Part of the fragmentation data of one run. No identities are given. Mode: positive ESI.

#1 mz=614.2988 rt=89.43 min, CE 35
m/e = 595.4597 596.4061 285.1199 539.4905 384.6940 529.7790 555.4377 568.7458 578.3229 567.7366 471.5060 526.4451 552.4466 311.2871 388.7628 556.3167 425.4520 548.0623 525.0248 495.4181 428.3476 546.6101 405.2922 597.3437 582.3653 279.2210 229.0708 519.7119
abundance = 1.00 0.29 0.12 0.10 0.10 0.09 0.09 0.09 0.09 0.08 0.08 0.08 0.08 0.07 0.07 0.07 0.07 0.07 0.07 0.07 0.07 0.07 0.06 0.06 0.06 0.06 0.06 0.06

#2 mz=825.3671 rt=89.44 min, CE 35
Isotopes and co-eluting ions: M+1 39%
m/e = 271.0793 272.0942 694.3819 695.4185 693.5295 273.1488 809.6159 676.4333 404.0161 313.2484 808.6895 736.1584 677.5005 658.4919
abundance = 1.00 0.58 0.57 0.32 0.16 0.10 0.07 0.05 0.05 0.04 0.03 0.03 0.03 0.02

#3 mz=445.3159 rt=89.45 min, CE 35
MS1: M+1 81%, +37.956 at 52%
m/e = 427.1555 409.2262 244.1805 429.1770 417.3650 399.3063 428.3297 389.4020 395.2877 371.7935 403.4519 385.2736 355.4029 245.0482 333.3796 170.9619 407.0996 382.3424 412.9981 391.1753 343.1786 223.0301 207.0866 353.3339 321.3162 311.2806 378.1383 386.2289
abundance = 1.00 0.24 0.20 0.19 0.11 0.10 0.09 0.09 0.08 0.08 0.06 0.05 0.04 0.04 0.04 0.04 0.04 0.04 0.04 0.04 0.03 0.03 0.03 0.03 0.03 0.03 0.03 0.03

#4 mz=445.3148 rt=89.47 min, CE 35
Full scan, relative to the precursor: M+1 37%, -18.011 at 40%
m/e = 427.4597 426.8310 429.0533 409.3718 244.2033 371.9352 399.1751 403.4473 296.8855 359.1083 428.4375 341.2390 436.4838 289.1829 241.0468 311.0541 293.3402 329.2227 425.8327 319.0167 267.2064 291.6852 435.6913 331.0181 418.2511 255.2682 407.4695 384.7401
abundance = 1.00 0.99 0.71 0.54 0.27 0.23 0.17 0.13 0.13 0.11 0.11 0.10 0.10 0.10 0.08 0.08 0.08 0.08 0.06 0.06 0.06 0.06 0.06 0.05 0.05 0.05 0.05 0.05

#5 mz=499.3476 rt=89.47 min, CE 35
m/e = 481.4274 184.0922 480.4340 184.9439 186.1160 187.0719 479.4903 441.2497 333.2928 316.0390 298.8814 449.7075 335.2326 247.1374 423.1973 193.1223 439.3951 483.0302 490.4499 484.1694 407.3226 425.1537
abundance = 1.00 0.21 0.16 0.15 0.14 0.07 0.06 0.05 0.04 0.03 0.03 0.03 0.03 0.03 0.03 0.03 0.03 0.02 0.02 0.02 0.02 0.02

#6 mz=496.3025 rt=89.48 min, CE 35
m/e = 478.5044 184.0128
abundance = 1.00 0.37

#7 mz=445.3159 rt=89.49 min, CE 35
m/e = 427.2123 409.2907 429.1537 244.1491 371.3277 399.4883 371.9380 406.7988 428.3463 335.2933 254.9969 329.4039 195.2384 340.8571 312.8000 430.0376 436.9716 345.0012 412.7463 370.4405 435.7688 281.0168 262.9865 265.2808 177.0607 287.2018 359.2637 240.8051
abundance = 1.00 0.48 0.36 0.15 0.14 0.13 0.12 0.09 0.09 0.07 0.07 0.06 0.06 0.06 0.05 0.05 0.05 0.05 0.05 0.05 0.05 0.05 0.04 0.04 0.04 0.04 0.04 0.04

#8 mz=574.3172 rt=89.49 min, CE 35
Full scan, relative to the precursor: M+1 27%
m/e = 262.0656 556.4160 555.3916 182.1028 184.9077 244.1377 389.3374 313.3600 449.4272 489.1649 203.0223
abundance = 1.00 0.32 0.11 0.08 0.08 0.04 0.03 0.03 0.03 0.03 0.02

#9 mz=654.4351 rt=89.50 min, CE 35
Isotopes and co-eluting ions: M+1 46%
m/e = 495.4626 635.6059 636.4515 313.3522 513.2383 239.1224 611.2646 595.4680 593.1478 257.1949 596.6115 522.1971 265.2729 637.3130 323.1313
abundance = 1.00 0.42 0.34 0.22 0.16 0.11 0.04 0.04 0.04 0.04 0.04 0.03 0.02 0.02 0.02

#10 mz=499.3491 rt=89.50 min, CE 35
m/e = 481.4829 183.9831 479.6928 186.1477 185.1784 478.4407 441.3082 425.2468 453.4785 489.8977 483.3456 471.2628 476.8855 308.1089 407.3954 413.2910 482.3231
abundance = 1.00 0.24 0.21 0.19 0.17 0.07 0.06 0.05 0.05 0.04 0.04 0.03 0.03 0.02 0.02 0.02 0.02

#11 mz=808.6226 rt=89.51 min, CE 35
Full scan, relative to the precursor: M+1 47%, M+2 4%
m/e = 497.4655 496.4724 498.4130 420.4583 419.4620 313.3621 314.3237 792.5970 421.4314 764.4383 791.8626 439.4492
abundance = 1.00 0.59 0.32 0.11 0.09 0.09 0.05 0.04 0.04 0.04 0.03 0.02

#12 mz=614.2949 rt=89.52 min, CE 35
m/e = 595.4921 596.5588 289.2922 525.4622 543.4582 578.6409 556.4462 567.4505 407.7592 440.7685 469.2347 582.9567 489.4600 398.3007 503.5018 383.2950 329.2877 568.3725 331.0974 551.3861 465.5167 529.3621 355.2170 491.2745 555.5349 581.1552 573.3122 539.5430
abundance = 1.00 0.67 0.31 0.24 0.18 0.18 0.15 0.14 0.13 0.13 0.12 0.12 0.12 0.12 0.11 0.11 0.11 0.11 0.10 0.10 0.10 0.10 0.09 0.09 0.09 0.09 0.09 0.09

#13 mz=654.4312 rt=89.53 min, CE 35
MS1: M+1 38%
m/e = 495.5863 635.5769 636.4965 513.2997 313.3362 239.1350 257.1747 494.8378 611.1014 272.2288 595.3940 403.4158 265.1776
abundance = 1.00 0.42 0.36 0.18 0.17 0.10 0.07 0.05 0.03 0.03 0.02 0.02 0.02

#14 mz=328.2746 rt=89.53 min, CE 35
m/e = 310.2708 309.3223 250.2199 269.1801 282.1719 214.1714 292.2148 249.2802 128.9814 228.1515 154.9695 97.0413 213.2201 109.1141 216.0518 110.9879 140.9847
abundance = 1.00 0.15 0.08 0.06 0.05 0.04 0.04 0.04 0.04 0.04 0.03 0.03 0.02 0.02 0.02 0.02 0.02

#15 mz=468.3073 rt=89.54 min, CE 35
m/e = 450.2235 327.4012 407.3880 426.8881 408.3394 351.4076 423.0636
abundance = 1.00 0.56 0.03 0.03 0.02 0.02 0.02

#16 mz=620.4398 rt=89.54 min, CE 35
m/e = 603.3163 491.4246 601.4467 277.2891 559.4352 561.3853 321.2111 533.2186 221.2667
abundance = 1.00 0.09 0.07 0.05 0.05 0.03 0.03 0.02 0.02

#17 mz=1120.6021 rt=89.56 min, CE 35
m/e = 916.4263 1081.4512 666.3444 588.5673 868.2217 760.5231 565.7021 654.2882 629.6064 1030.6351 743.5643 878.1953 1075.7664 566.3551 1084.9066 521.6965 796.6643 922.1892 782.3661 1102.0391 1062.0063 959.7148 543.0695 1035.5527
abundance = 1.00 0.90 0.87 0.62 0.61 0.58 0.57 0.48 0.42 0.37 0.30 0.21 0.21 0.20 0.19 0.19 0.19 0.18 0.17 0.15 0.13 0.13 0.12 0.08

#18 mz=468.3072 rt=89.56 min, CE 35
m/e = 450.1370 327.3776 451.2348 407.1147 426.9637 432.4867 435.1758 410.8452
abundance = 1.00 0.66 0.06 0.06 0.04 0.03 0.02 0.02

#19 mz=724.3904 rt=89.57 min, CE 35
m/e = 369.2607 387.3318 706.6906 423.2632 405.1521 705.5634 405.7627 393.3731 357.3897 578.1801 680.5631 305.1950 599.0105 319.3520 653.7779 581.5408 341.1444 348.9520 345.1950 477.3907 664.4894 527.5768 351.3754 640.8110 455.1314 417.8030 568.6273 323.3210
abundance = 1.00 0.97 0.79 0.72 0.70 0.55 0.38 0.32 0.31 0.30 0.23 0.23 0.23 0.21 0.18 0.18 0.17 0.17 0.17 0.16 0.16 0.15 0.15 0.15 0.15 0.15 0.14 0.14

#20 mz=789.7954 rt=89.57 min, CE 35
m/e = 745.4634 771.7831 728.5224 772.7595 731.8360 317.3295 762.5812 746.5233 609.4509 341.1411 584.5795 409.4103 743.1086 565.3743 545.5398 771.1155 369.1476 743.7407 627.6308 329.0473 703.1016 497.5873 575.3762 305.2179 501.2767 383.1427 561.3987 626.4029
abundance = 1.00 0.83 0.53 0.49 0.49 0.43 0.40 0.40 0.33 0.29 0.29 0.28 0.27 0.26 0.25 0.25 0.25 0.24 0.24 0.21 0.21 0.21 0.20 0.20 0.20 0.19 0.19 0.18

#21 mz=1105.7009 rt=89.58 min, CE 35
m/e = 1062.0614 854.2502 705.5137 763.5360 926.0056 1035.7356 411.2570 636.7294 1059.7581 464.9107 1008.9294 1050.8779 1058.5885 964.5397 749.6309 975.2532 1044.0156 467.3909 1029.7971 1055.3042 757.0521
abundance = 1.00 0.94 0.76 0.61 0.46 0.45 0.44 0.39 0.37 0.34 0.30 0.29 0.28 0.28 0.25 0.23 0.21 0.21 0.19 0.16 0.15

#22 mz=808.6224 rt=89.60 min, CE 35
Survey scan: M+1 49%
m/e = 496.4263 419.4194 313.3754 437.4579 478.4515
abundance = 1.00 0.14 0.07 0.02 0.02

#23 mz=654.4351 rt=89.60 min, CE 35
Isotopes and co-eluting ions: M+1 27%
m/e = 495.4810 635.5656 636.5200 513.3870 239.1829 611.1548 595.7280 257.2599 594.7488 272.1061 323.1993 593.2391 637.6546 444.7115 387.2144 521.2637
abundance = 1.00 0.54 0.54 0.14 0.12 0.06 0.04 0.04 0.04 0.03 0.03 0.02 0.02 0.02 0.02 0.02

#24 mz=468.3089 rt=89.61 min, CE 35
m/e = 450.1417 327.3908 407.4730 422.3020 427.4445 408.4331 451.4111 271.2488
abundance = 1.00 0.68 0.07 0.06 0.03 0.03 0.03 0.02

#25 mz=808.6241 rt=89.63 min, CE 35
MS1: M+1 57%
m/e = 496.5551 419.3276 790.3736 437.4531
abundance = 1.00 0.15 0.02 0.02

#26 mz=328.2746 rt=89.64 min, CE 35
m/e = 310.3826 214.1168 250.2230 282.2724 213.2249 249.1404 269.2101 155.1373 292.2329 97.0936 129.9770 281.2643 141.0498 110.9916 109.0961 130.9243 155.9886 227.2592
abundance = 1.00 0.05 0.05 0.04 0.04 0.04 0.03 0.03 0.03 0.03 0.03 0.03 0.03 0.02 0.02 0.02 0.02 0.02

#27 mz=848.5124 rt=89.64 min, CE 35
m/e = 831.2948 830.2817 787.6760 727.5000 591.4470 592.9614 725.2476 659.6555 824.8160 690.1290 373.2631 251.0297 329.1037 636.6043 812.5177 743.5034 558.8913 547.3314 597.9055 578.1339 718.9771 720.6836 680.1479 532.6398 566.5737 353.3909 684.9922 804.6614
abundance = 1.00 0.15 0.12 0.12 0.09 0.08 0.07 0.07 0.07 0.06 0.06 0.05 0.05 0.05 0.05 0.05 0.05 0.05 0.05 0.04 0.04 0.04 0.04 0.04 0.04 0.04 0.04 0.04

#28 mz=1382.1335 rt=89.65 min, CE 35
m/e = 1219.2335 1346.1445 1081.8553 705.1767 1073.0188
abundance = 1.00 0.93 0.60 0.27 0.16

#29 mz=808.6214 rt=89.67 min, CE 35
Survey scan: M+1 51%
m/e = 496.4884 419.3352 313.3480 478.4197 790.6586
abundance = 1.00 0.12 0.10 0.02 0.02

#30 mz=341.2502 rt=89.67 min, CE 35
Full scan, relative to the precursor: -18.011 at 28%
m/e = 323.2478 305.2870 313.1373 121.1475 173.0318 299.2326 245.2124 135.0959
abundance = 1.00 0.04 0.03 0.03 0.02 0.02 0.02 0.02

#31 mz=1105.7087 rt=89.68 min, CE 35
m/e = 970.5613 1087.6895 1090.1863 931.2300 683.3547 564.5784 556.6589 678.2970 1086.7812 1072.1597 949.7312 381.1461 875.7992 553.7780 1016.4426 947.4358 639.3490 774.5763 938.1498 653.5316 834.7748 1039.4658 1088.9041 1062.2268 563.8292 331.1706 971.4739 783.8358
abundance = 1.00 0.98 0.87 0.76 0.76 0.75 0.69 0.67 0.62 0.58 0.54 0.50 0.40 0.39 0.38 0.37 0.37 0.36 0.33 0.32 0.31 0.28 0.21 0.20 0.20 0.18 0.18 0.18

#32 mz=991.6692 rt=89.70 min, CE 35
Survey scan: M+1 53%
m/e = 496.3787 478.3889 497.3699 599.3066 510.5008 479.4557 973.4731
abundance = 1.00 0.39 0.19 0.09 0.08 0.07 0.02

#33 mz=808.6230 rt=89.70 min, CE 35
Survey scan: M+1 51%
m/e = 496.4396 497.5607 419.2739 313.3844 420.4936
abundance = 1.00 0.32 0.14 0.08 0.05

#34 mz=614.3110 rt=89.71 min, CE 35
m/e = 596.3537 595.5861 597.3149 553.3359 569.4352 427.4347 478.9529 526.4002 315.2938 525.4338 568.5626 397.3790 567.6773 458.2450 463.5244 443.6732 539.4747 353.1530 440.2842 459.7269 565.4252 492.4927 577.4279 528.5196 425.3760 370.3600 365.4061 488.4750
abundance = 1.00 0.99 0.38 0.35 0.31 0.29 0.28 0.27 0.25 0.24 0.22 0.22 0.22 0.21 0.19 0.19 0.19 0.18 0.17 0.17 0.16 0.16 0.15 0.15 0.15 0.15 0.14 0.14

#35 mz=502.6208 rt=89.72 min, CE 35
m/e = 484.3582 485.5109 443.3994 356.3818 459.5224 446.2639 392.3515 215.0968 457.1199 475.3404 466.7922 453.3474 480.1593 224.7943 397.3131 416.9360 492.6630 335.3406 430.2036 214.0901 316.0903 331.3124 307.0777 317.2260 410.3736 334.4000 405.4594 349.2479
abundance = 1.00 0.54 0.50 0.38 0.32 0.28 0.27 0.25 0.25 0.22 0.17 0.17 0.15 0.13 0.13 0.12 0.12 0.11 0.11 0.11 0.11 0.11 0.10 0.10 0.10 0.10 0.10 0.09

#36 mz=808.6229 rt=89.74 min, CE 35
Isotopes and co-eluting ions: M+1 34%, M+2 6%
m/e = 496.4409 497.4252 419.3904 420.3923 791.5141 790.7363
abundance = 1.00 0.30 0.13 0.04 0.02 0.02

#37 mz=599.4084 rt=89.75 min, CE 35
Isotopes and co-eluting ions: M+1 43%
m/e = 507.4424 581.4878 563.3809 221.1678 580.4432 235.1500 427.4540 311.3041 365.2372 247.1946 373.2916 541.4066 553.3704 525.3428 423.3846 346.9896 387.4485 405.2792 489.5784 364.3245 207.0690 297.0449 377.2881 281.3174 225.2098 409.3748 313.2679 527.4455
abundance = 1.00 0.63 0.25 0.24 0.17 0.11 0.10 0.10 0.09 0.09 0.09 0.09 0.08 0.08 0.08 0.07 0.07 0.07 0.06 0.06 0.06 0.06 0.06 0.05 0.05 0.05 0.05 0.05

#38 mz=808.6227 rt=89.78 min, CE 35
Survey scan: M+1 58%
m/e = 496.4640 497.4454 419.3286
abundance = 1.00 0.30 0.14

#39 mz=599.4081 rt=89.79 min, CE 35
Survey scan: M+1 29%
m/e = 507.3831 581.4886 221.1615 563.4705 580.6772 441.4470 553.0762 567.3723 299.2795 427.4500 391.3894 423.3722 405.2907 369.3053 419.3998 261.2864 387.4061 377.4630 235.2440 281.2939 223.2570 495.0897 447.3312 273.2183 285.1907 493.5640 365.3231 203.0801
abundance = 1.00 0.62 0.29 0.17 0.16 0.15 0.10 0.10 0.09 0.09 0.08 0.07 0.07 0.06 0.06 0.06 0.06 0.06 0.06 0.06 0.06 0.05 0.05 0.05 0.05 0.05 0.05 0.05

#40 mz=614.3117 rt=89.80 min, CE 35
m/e = 595.5318 596.5216 397.2651 567.3239 597.3666 553.2252 439.6575 581.2572 407.4047 577.3517 570.2101 499.3884 330.9899 539.5254 541.3062 289.0502 448.2267 578.5999 271.1881 512.4251 569.2414 351.2473 483.5350 495.7223 412.7422 520.6614 591.8264 325.1999
abundance = 1.00 0.51 0.20 0.17 0.15 0.13 0.13 0.12 0.11 0.11 0.11 0.11 0.11 0.10 0.10 0.09 0.09 0.09 0.08 0.08 0.08 0.08 0.08 0.07 0.07 0.07 0.07 0.07

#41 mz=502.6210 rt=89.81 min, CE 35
m/e = 484.1924 485.3766 443.4688 405.3671 466.9359 429.0776 216.2638 215.1133 288.1187 445.4828 224.8102 454.2431 335.2502 316.1896 372.2588 386.0059 240.0913 338.7241 351.3527 471.4806 457.3274 349.4175 357.4133 474.3999 333.0794 418.1902 294.3044 362.1608
abundance = 1.00 0.95 0.50 0.31 0.28 0.26 0.24 0.23 0.22 0.21 0.20 0.20 0.19 0.18 0.18 0.16 0.16 0.16 0.15 0.15 0.14 0.14 0.13 0.13 0.13 0.13 0.12 0.12

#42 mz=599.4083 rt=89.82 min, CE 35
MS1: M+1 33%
m/e = 507.3886 581.4481 221.0742 580.7952 563.6222 391.3780 441.2989 427.3813 247.2228 364.2490 331.2289 377.3490 235.1416 387.3674 303.1624 553.3315 261.2946 237.2645 209.2362 423.3705 381.3082 483.1828 365.3483 509.4390 251.2820 541.4419 493.4975 223.0825
abundance = 1.00 0.67 0.36 0.20 0.13 0.12 0.11 0.08 0.08 0.07 0.07 0.06 0.06 0.06 0.06 0.06 0.06 0.06 0.06 0.05 0.05 0.05 0.05 0.05 0.05 0.04 0.04 0.04

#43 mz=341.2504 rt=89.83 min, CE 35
m/e = 323.2720 305.2269 247.2626 313.2742 299.1306 121.0992 149.1376
abundance = 1.00 0.04 0.03 0.03 0.02 0.02 0.02

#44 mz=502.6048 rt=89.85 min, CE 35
m/e = 484.4949 485.4148 443.1587 146.9166 466.2299 386.9775 470.3807 439.0233 357.4207 281.1728 467.0383 298.1611 317.0922 492.6873 340.8955 471.2904 333.2664 472.0858 403.0260 448.4736 334.2285 359.4229 215.0871 475.4752 413.2779 347.2530 321.1831 297.3651
abundance = 1.00 0.63 0.59 0.34 0.28 0.23 0.21 0.17 0.16 0.15 0.15 0.15 0.15 0.14 0.14 0.14 0.13 0.13 0.13 0.13 0.12 0.12 0.12 0.12 0.12 0.12 0.12 0.12

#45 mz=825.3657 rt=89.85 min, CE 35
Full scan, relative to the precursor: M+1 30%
m/e = 271.1621 693.1960 512.4813 806.9235 807.5309 313.3135 675.1812 767.7401 789.1819 662.4199 683.7354 693.8218 657.7972 558.7001 767.0366 511.5704 639.6710 564.8985 781.8204 741.5843 513.5078 314.2720 725.8271 690.5770 549.6465 701.0854 775.6208 351.3267
abundance = 1.00 0.89 0.14 0.08 0.08 0.06 0.05 0.04 0.04 0.04 0.03 0.03 0.03 0.03 0.03 0.03 0.03 0.03 0.03 0.03 0.03 0.03 0.03 0.02 0.02 0.02 0.02 0.02

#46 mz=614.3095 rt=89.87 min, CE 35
m/e = 595.4580 596.3474 307.3452 581.0994 567.5466 597.3664 578.4904 397.1938 221.1029 351.2918 553.3464 480.6632 555.2935 527.4266 439.1316 449.4897 384.4039 289.2703 411.3043 441.3232 301.1569 554.4141 584.3100 466.1549 557.6488 569.3890 478.5226 582.9606
abundance = 1.00 0.57 0.27 0.19 0.17 0.17 0.17 0.17 0.16 0.14 0.14 0.13 0.12 0.11 0.11 0.11 0.11 0.11 0.11 0.11 0.10 0.09 0.09 0.09 0.09 0.08 0.08 0.07

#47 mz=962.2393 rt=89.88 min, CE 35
m/e = 943.5767 944.3183 907.4929 868.0736 372.1439 805.3912 946.0623 632.6002 797.6894 661.1589 929.1633 887.3395 851.6907 648.4620 653.4603 915.8204 652.7370 729.7457 866.0709 944.9692 711.6514 901.7255 733.5621 444.4832 616.1026 609.3753 917.8928 827.2208
abundance = 1.00 0.56 0.53 0.53 0.50 0.45 0.44 0.41 0.39 0.38 0.35 0.32 0.31 0.31 0.30 0.29 0.26 0.25 0.24 0.23 0.23 0.23 0.23 0.22 0.22 0.21 0.20 0.20

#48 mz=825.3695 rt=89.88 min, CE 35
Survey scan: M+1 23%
m/e = 271.1599 693.4047 512.4089 806.7772 781.6472 807.5690 795.3620 477.3727 403.1937 627.6815 677.5684 494.3144 531.2776 483.4255 727.7780 405.4372 641.3544 595.4464 521.3993 808.6461 517.7048 613.2739 725.4224 537.4121 513.3160 767.5042 691.9950 425.8291
abundance = 1.00 0.66 0.26 0.13 0.10 0.10 0.06 0.06 0.05 0.05 0.04 0.04 0.04 0.04 0.04 0.04 0.03 0.03 0.03 0.03 0.03 0.03 0.03 0.03 0.03 0.03 0.03 0.03

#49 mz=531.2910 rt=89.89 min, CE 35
m/e = 513.4233 512.5043 395.3972 285.1940 291.2862 433.2398 514.4853 454.3708 503.0724 295.0209 485.5673 347.3475 349.2809 264.9581 487.3607 271.0944 307.0465 339.4052 206.1321 451.4683 229.9509 469.7263 474.3900 473.0782 409.2383 279.3379 462.3203 292.3033
abundance = 1.00 0.26 0.19 0.13 0.12 0.10 0.10 0.09 0.09 0.08 0.08 0.07 0.07 0.07 0.07 0.06 0.06 0.06 0.06 0.05 0.05 0.05 0.05 0.05 0.05 0.05 0.05 0.05

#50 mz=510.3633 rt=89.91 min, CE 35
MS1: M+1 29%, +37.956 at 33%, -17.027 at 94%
m/e = 492.4974 491.8454 474.3912 479.0953 493.3466 461.3423 500.8922 464.5176 437.0519 340.0864 469.1992 446.1257 450.4127 301.2392 361.2252 270.1725 401.6689 160.0136 429.2809 347.3916 425.2255 237.2668 433.2820 285.3051 465.3723 316.2177 191.2324 486.8958
abundance = 1.00 0.70 0.36 0.30 0.28 0.23 0.21 0.19 0.15 0.12 0.12 0.12 0.11 0.11 0.11 0.10 0.10 0.09 0.09 0.09 0.09 0.08 0.08 0.08 0.08 0.07 0.07 0.07

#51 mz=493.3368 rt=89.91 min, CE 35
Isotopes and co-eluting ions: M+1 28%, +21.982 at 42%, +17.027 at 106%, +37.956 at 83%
m/e = 475.3825 419.3258 474.6887 435.3892 293.1629 337.1756 457.4694 433.4706 340.7434 436.2399 280.3415 447.3325 434.2570 465.3609 191.0938 449.2125 313.2569 270.9384 460.9881 361.1337 393.4387 242.2411 363.2287 285.2683 267.2101 279.7012 227.0936 283.3392
abundance = 1.00 0.22 0.22 0.20 0.15 0.15 0.13 0.13 0.10 0.10 0.09 0.09 0.09 0.09 0.09 0.08 0.08 0.08 0.07 0.07 0.07 0.07 0.07 0.07 0.07 0.07 0.07 0.07

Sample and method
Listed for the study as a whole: Petroselinum crispum, blank sample
Acquired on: LTQ-FT (Thermo Fisher Scientific)
Sample: treatment: cultivation shelf grown; tissue: shoot; cultivar: Paramount; organism: Petroselinum crispum
Project: LC-MS analysis of parsley
